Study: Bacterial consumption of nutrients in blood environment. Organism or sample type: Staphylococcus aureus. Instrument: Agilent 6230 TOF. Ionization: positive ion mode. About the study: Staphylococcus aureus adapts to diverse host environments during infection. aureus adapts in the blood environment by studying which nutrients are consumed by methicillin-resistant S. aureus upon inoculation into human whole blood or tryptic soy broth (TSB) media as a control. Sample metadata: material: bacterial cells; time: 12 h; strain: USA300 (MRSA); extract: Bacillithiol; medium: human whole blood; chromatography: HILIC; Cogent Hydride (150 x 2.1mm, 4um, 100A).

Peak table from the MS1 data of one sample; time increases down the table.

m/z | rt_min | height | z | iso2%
104.065 | 1.91 | 1.7e4 | - | -
416.860 | 1.91 | 1.7e4 | - | -
74.055 | 1.91 | 1.6e4 | - | -
358.978 | 1.91 | 1.6e4 | - | -
146.111 | 1.91 | 1.5e4 | - | -
180.097 | 1.91 | 1.2e4 | - | -
416.043 | 1.91 | 1.2e4 | - | -
744.553 | 1.91 | 1.1e4 | 1 | -
83.054 | 1.91 | 9.8e3 | - | -
397.219 | 1.91 | 9.6e3 | - | -
395.079 | 1.91 | 9.0e3 | - | -
465.376 | 1.91 | 8.5e3 | - | -
284.293 | 1.91 | 8.1e3 | - | -
186.219 | 1.93 | 4.3e4 | 1 | -
282.278 | 1.93 | 4.0e4 | 1 | -
145.019 | 1.93 | 3.4e4 | - | -
294.206 | 1.93 | 3.2e4 | - | -
417.040 | 1.93 | 3.2e4 | 1 | -
112.994 | 1.93 | 2.8e4 | - | -
81.026 | 1.93 | 2.8e4 | - | -
186.046 | 1.93 | 2.4e4 | - | -
262.178 | 1.93 | 2.4e4 | - | -
716.522 | 1.93 | 2.2e4 | 1 | -
356.137 | 1.93 | 1.2e4 | - | -
124.082 | 1.93 | 1.2e4 | - | -
235.997 | 1.93 | 1.2e4 | - | -
199.174 | 1.93 | 1.1e4 | - | -
73.060 | 1.93 | 9.9e3 | - | -
140.007 | 1.94 | 4.9e4 | - | -
271.092 | 1.94 | 3.0e4 | - | -
307.043 | 1.94 | 2.3e4 | - | -
181.035 | 1.94 | 2.2e4 | - | -
200.066 | 1.94 | 2.1e4 | - | -
291.069 | 1.94 | 1.8e4 | - | -
332.097 | 1.94 | 1.3e4 | - | -
479.328 | 1.94 | 9.4e3 | - | -
367.065 | 1.94 | 9.0e3 | - | -
79.046 | 1.94 | 8.0e3 | - | -
392.290 | 1.94 | 7.8e3 | - | -
560.178 | 1.96 | 9.1e3 | - | -
